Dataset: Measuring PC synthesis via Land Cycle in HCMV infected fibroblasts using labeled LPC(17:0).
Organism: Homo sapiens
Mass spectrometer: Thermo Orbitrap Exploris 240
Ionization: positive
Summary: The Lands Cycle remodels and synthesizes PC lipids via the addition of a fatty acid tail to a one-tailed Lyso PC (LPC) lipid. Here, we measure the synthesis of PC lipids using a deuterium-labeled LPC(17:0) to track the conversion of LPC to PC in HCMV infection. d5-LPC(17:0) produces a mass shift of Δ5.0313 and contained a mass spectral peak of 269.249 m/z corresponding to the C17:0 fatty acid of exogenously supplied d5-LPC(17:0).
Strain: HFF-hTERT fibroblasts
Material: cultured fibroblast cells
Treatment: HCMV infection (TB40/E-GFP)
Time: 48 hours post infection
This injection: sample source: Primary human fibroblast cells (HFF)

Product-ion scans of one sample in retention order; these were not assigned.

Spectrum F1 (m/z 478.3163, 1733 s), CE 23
371.7992 ... 907
326.3140 ... 819
311.8020 ... 883
148.1648 ... 963
124.0941 ... 1000
88.9782 ... 891

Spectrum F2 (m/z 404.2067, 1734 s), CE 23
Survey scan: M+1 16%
353.8359 ... 742
234.9727 ... 832
228.9666 ... 1000
187.2211 ... 783
128.9381 ... 768

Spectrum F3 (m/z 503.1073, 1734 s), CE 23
415.0394 ... 626
405.4477 ... 254
361.4066 ... 275
299.0618 ... 1000
281.0522 ... 387
202.0894 ... 516
148.8839 ... 254
86.0624 ... 286
80.9587 ... 276
71.0261 ... 318
57.0736 ... 276

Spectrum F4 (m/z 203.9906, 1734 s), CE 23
203.9904 ... 1000
122.0985 ... 138
110.1505 ... 118
59.9705 ... 124

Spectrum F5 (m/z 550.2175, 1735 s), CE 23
207.0702 ... 898
184.7007 ... 920
115.7404 ... 924
114.4024 ... 1000
96.2474 ... 881
83.7784 ... 864
83.6341 ... 917

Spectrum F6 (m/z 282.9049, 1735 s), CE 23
208.8878 ... 1000
178.8707 ... 869
137.0580 ... 938

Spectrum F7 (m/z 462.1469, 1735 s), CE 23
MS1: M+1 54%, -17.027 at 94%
458.1842 ... 905
245.1101 ... 877
244.3042 ... 851
57.0397 ... 1000

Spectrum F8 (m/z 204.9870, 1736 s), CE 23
204.9873 ... 1000
149.0243 ... 101
148.0519 ... 86
139.0877 ... 97
88.9783 ... 279

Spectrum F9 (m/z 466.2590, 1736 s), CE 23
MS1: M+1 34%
419.4924 ... 928
383.7807 ... 985
309.6949 ... 983
139.1747 ... 1000
81.0909 ... 968
66.9726 ... 862

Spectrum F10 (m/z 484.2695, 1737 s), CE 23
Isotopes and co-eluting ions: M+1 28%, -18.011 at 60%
484.2740 ... 1000
376.8453 ... 493
265.7444 ... 497
228.9657 ... 585
88.9779 ... 448
72.0523 ... 480
72.0269 ... 465
64.9164 ... 563
62.9906 ... 459

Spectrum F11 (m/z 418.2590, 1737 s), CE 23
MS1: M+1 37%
253.7868 ... 730
228.9627 ... 1000
168.2168 ... 726
163.1414 ... 782
124.0686 ... 812

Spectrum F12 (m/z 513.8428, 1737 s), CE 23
432.8479 ... 471
395.7594 ... 495
379.8566 ... 576
337.1960 ... 489
235.8288 ... 475
202.0895 ... 1000
123.9178 ... 563
57.0310 ... 493

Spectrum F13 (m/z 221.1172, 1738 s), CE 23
221.1171 ... 1000
186.8684 ... 58
164.8382 ... 50
90.9768 ... 241

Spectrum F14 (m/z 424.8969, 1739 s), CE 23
391.1534 ... 551
359.3257 ... 511
269.8008 ... 433
239.2328 ... 475
235.9438 ... 545
202.0895 ... 1000
187.0377 ... 446

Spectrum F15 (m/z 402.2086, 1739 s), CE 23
390.4713 ... 891
260.5729 ... 889
199.5033 ... 988
198.4990 ... 917
143.6284 ... 847
129.3540 ... 923
127.2922 ... 880
94.1812 ... 896
63.1764 ... 894
53.8229 ... 1000

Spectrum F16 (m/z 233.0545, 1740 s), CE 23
233.0542 ... 1000
224.7792 ... 106
114.1055 ... 102
88.9781 ... 205
88.9746 ... 130
87.8954 ... 96
70.9084 ... 108
59.9596 ... 96

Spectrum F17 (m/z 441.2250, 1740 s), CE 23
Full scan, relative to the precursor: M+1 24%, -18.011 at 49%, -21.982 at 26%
441.2244 ... 1000
228.9657 ... 71
207.9326 ... 30
202.0895 ... 64

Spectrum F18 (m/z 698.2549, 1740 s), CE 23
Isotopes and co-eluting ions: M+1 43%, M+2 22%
588.3152 ... 934
358.0001 ... 921
125.3381 ... 1000

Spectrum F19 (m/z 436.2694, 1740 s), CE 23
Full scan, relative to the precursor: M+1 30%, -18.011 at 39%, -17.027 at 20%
228.9650 ... 1000
212.9556 ... 363
171.0414 ... 386
120.9336 ... 359
114.0204 ... 373
108.8523 ... 372
55.8959 ... 381

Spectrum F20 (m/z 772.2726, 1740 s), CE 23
760.6531 ... 1000
732.0127 ... 832
598.0174 ... 836
215.9209 ... 896
174.9096 ... 801

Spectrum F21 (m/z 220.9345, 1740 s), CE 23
202.0895 ... 390
164.7999 ... 188
90.9767 ... 1000

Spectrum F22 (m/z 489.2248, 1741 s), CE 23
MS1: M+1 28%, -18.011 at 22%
489.2252 ... 1000
450.7936 ... 53
400.9869 ... 58
327.1823 ... 64
296.0095 ... 58
273.2562 ... 55
246.7762 ... 49
204.8619 ... 46
158.0695 ... 42
124.1264 ... 51

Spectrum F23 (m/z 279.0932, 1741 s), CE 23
279.0932 ... 1000
271.7432 ... 63
202.0895 ... 131
183.7789 ... 76
152.1000 ... 63
138.1548 ... 60
75.0729 ... 61

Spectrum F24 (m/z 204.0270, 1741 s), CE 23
204.0270 ... 1000
202.0894 ... 216
181.1088 ... 100
133.0513 ... 107

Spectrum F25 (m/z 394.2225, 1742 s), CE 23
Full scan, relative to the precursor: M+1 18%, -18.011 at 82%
205.8127 ... 144
202.0779 ... 1000
96.1040 ... 159
79.9211 ... 167

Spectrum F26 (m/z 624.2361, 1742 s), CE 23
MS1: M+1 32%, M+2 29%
606.9017 ... 219
440.9941 ... 171
278.2028 ... 167
228.9699 ... 200
202.0778 ... 1000
185.1647 ... 175
166.8424 ... 183

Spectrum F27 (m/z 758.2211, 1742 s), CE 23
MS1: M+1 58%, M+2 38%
758.2189 ... 70
545.2956 ... 60
505.3035 ... 51
503.1074 ... 558
429.0883 ... 591
420.6907 ... 51
415.0369 ... 377
359.0280 ... 289
355.0701 ... 416
341.0180 ... 63
299.0617 ... 1000
295.1042 ... 81
281.0504 ... 330
239.0954 ... 154
225.0440 ... 88
221.0851 ... 175
202.0775 ... 290
177.1006 ... 50
167.0553 ... 74
149.0455 ... 89
147.1217 ... 48
97.0090 ... 51

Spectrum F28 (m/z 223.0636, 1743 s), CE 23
223.0638 ... 854
202.0779 ... 1000
91.1233 ... 185
57.9560 ... 182

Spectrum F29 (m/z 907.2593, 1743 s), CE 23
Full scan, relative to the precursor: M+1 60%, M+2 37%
654.8762 ... 142
430.9013 ... 139
390.2602 ... 150
357.2861 ... 171
253.9099 ... 159
244.0364 ... 139
225.9063 ... 142
202.0775 ... 1000
158.9626 ... 154
140.1651 ... 142
129.1436 ... 129
113.9580 ... 134

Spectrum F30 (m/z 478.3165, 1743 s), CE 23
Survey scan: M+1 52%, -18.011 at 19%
458.4678 ... 179
272.0543 ... 157
228.9690 ... 727
204.0408 ... 148
202.0776 ... 1000
110.0415 ... 151
72.0703 ... 160

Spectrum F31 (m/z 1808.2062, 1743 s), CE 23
1045.2186 ... 150
429.4165 ... 158
418.3488 ... 128
315.1927 ... 131
228.9718 ... 362
228.9572 ... 273
202.0774 ... 1000
191.4230 ... 136
170.8992 ... 126
162.1287 ... 123

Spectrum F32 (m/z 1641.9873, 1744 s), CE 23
1425.9819 ... 175
1336.4116 ... 210
1013.5669 ... 181
349.0216 ... 167
344.3944 ... 207
241.3687 ... 162
215.7690 ... 158
205.8867 ... 164
203.0815 ... 211
202.0775 ... 1000
182.5439 ... 167
152.0764 ... 156

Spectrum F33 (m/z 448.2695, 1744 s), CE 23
419.6570 ... 171
365.2809 ... 184
325.6855 ... 152
203.0829 ... 215
202.0781 ... 1000
86.9625 ... 174

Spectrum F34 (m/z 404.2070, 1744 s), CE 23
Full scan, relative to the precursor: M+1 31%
228.9640 ... 627
203.0706 ... 1000
84.0622 ... 548
52.9753 ... 551

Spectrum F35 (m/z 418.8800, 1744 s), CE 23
303.8236 ... 900
259.2695 ... 930
233.2628 ... 921
194.8632 ... 909
185.8322 ... 824
183.7983 ... 1000
84.0480 ... 895
74.0251 ... 865

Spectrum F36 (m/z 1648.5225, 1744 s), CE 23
1459.8361 ... 947
803.0331 ... 970
630.7235 ... 867
523.5167 ... 988
400.1836 ... 1000
397.4050 ... 828
327.9274 ... 865
183.3696 ... 958

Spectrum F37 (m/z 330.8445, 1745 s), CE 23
257.1123 ... 877
249.1949 ... 785
237.0825 ... 801
228.9695 ... 937
203.0593 ... 697
190.2408 ... 800
187.1763 ... 670
180.0131 ... 885
135.9816 ... 1000
115.1027 ... 917
109.8615 ... 795
70.9369 ... 778
68.9973 ... 823

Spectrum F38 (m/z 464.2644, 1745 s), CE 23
381.4190 ... 532
351.0659 ... 462
337.1580 ... 490
323.9280 ... 477
202.0894 ... 1000

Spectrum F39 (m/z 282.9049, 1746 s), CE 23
227.2038 ... 905
166.8228 ... 862
101.0626 ... 909
83.0860 ... 877
74.9911 ... 855
71.0429 ... 1000
68.9520 ... 775

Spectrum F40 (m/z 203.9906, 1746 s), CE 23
203.9904 ... 1000
201.0692 ... 156
113.8939 ... 148

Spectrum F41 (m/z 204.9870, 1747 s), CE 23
204.9867 ... 1000
202.0895 ... 181
134.1487 ... 104
88.9783 ... 180
84.0216 ... 111
80.9732 ... 101
78.0584 ... 100

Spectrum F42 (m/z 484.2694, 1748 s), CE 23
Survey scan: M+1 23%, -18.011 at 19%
484.2740 ... 1000
234.4783 ... 294
228.9637 ... 315
209.5527 ... 309
114.0600 ... 335
104.7549 ... 277
95.7062 ... 262
85.6893 ... 293
63.3470 ... 305
52.3568 ... 308

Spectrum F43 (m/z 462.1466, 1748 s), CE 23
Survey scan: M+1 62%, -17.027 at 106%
369.3385 ... 463
321.8444 ... 540
202.0896 ... 1000
100.9538 ... 430

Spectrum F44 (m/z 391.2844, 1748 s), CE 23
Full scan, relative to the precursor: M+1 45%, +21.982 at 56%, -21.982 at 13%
264.3904 ... 452
202.0895 ... 1000
172.0242 ... 507
134.5574 ... 441
126.3043 ... 424
120.7539 ... 479

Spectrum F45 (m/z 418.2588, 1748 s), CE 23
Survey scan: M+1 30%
228.9638 ... 1000
68.0131 ... 680
58.9202 ... 633
50.9486 ... 576

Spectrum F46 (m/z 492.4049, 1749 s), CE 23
376.3390 ... 883
262.2183 ... 876
172.3340 ... 1000
130.8051 ... 744
123.1438 ... 838
108.7344 ... 820
96.4613 ... 854
65.3377 ... 830
63.6270 ... 785

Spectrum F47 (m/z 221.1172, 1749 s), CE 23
221.1172 ... 1000
123.1133 ... 54
115.9962 ... 45
90.9767 ... 240

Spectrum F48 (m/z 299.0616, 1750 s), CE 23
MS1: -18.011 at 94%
252.1302 ... 456
228.9604 ... 827
225.1277 ... 1000
201.2592 ... 482
197.0097 ... 500

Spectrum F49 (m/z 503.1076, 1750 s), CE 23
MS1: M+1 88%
415.0368 ... 894
299.0616 ... 1000
281.0520 ... 640
227.7359 ... 330
225.9028 ... 328
167.9851 ... 278
163.1360 ... 334
149.0449 ... 458
131.9986 ... 282

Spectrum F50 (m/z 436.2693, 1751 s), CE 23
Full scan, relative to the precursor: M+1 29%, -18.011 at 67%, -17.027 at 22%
298.9733 ... 760
228.9713 ... 1000
158.9744 ... 755
96.0282 ... 760
75.0114 ... 834
68.9784 ... 674
66.8840 ... 748

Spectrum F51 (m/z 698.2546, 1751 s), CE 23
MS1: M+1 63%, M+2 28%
624.1370 ... 687
585.6663 ... 605
386.0652 ... 684
369.1227 ... 636
295.1033 ... 1000
225.0443 ... 773
178.0890 ... 664
168.1540 ... 598
112.9295 ... 557
80.9478 ... 676

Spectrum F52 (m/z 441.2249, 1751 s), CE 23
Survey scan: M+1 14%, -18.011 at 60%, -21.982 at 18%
441.2244 ... 1000
393.0888 ... 31
310.0431 ... 33
301.1640 ... 33
261.9166 ... 32

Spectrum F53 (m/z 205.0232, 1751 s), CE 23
205.0231 ... 1000
202.0895 ... 139
88.9783 ... 127

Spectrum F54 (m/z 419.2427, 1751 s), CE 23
311.7393 ... 969
251.3627 ... 903
229.1321 ... 1000
53.5396 ... 852
50.8028 ... 928
50.3483 ... 1000

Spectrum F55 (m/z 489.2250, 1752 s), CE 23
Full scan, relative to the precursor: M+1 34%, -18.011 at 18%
489.2242 ... 1000
450.0250 ... 70
423.5030 ... 68
407.2716 ... 58
393.0685 ... 56
209.2325 ... 62
202.0895 ... 104
69.0126 ... 59

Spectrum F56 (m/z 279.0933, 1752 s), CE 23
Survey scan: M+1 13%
279.0935 ... 1000
219.7669 ... 93
212.7558 ... 82
202.0894 ... 166
90.9859 ... 70
59.0638 ... 79

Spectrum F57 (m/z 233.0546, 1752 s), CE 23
233.0542 ... 1000
132.1754 ... 116
113.8990 ... 110

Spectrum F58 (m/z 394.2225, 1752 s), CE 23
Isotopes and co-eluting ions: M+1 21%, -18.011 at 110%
363.7903 ... 825
88.9781 ... 1000
75.9502 ... 697
60.0638 ... 730

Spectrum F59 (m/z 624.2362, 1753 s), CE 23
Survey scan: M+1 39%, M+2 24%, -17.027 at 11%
445.6437 ... 881
270.1765 ... 894
175.3808 ... 1000
171.2848 ... 826
87.2655 ... 792
82.9526 ... 878

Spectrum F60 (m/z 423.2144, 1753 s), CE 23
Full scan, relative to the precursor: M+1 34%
423.2139 ... 1000
410.2936 ... 65
338.1708 ... 68
202.0896 ... 135
166.8601 ... 72
88.9782 ... 59

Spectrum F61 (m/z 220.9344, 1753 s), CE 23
182.1642 ... 252
165.0547 ... 343
90.9768 ... 1000

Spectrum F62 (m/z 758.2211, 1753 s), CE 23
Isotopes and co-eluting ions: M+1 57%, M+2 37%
758.2173 ... 92
744.9562 ... 62
653.8891 ... 53
611.0992 ... 55
503.1072 ... 570
429.0886 ... 799
415.0354 ... 485
359.0281 ... 312
355.0705 ... 422
341.0183 ... 89
326.0817 ... 53
299.0614 ... 1000
295.1030 ... 107
281.0505 ... 342
239.0952 ... 187
231.0565 ... 58
225.0426 ... 133
221.0847 ... 191
177.1882 ... 50
167.0556 ... 75
149.0454 ... 134
83.9219 ... 54

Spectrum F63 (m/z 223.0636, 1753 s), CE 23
223.0632 ... 1000
204.9149 ... 151
180.9457 ... 148
143.8602 ... 143
131.9904 ... 139
129.1296 ... 183
117.1601 ... 141
114.8881 ... 153
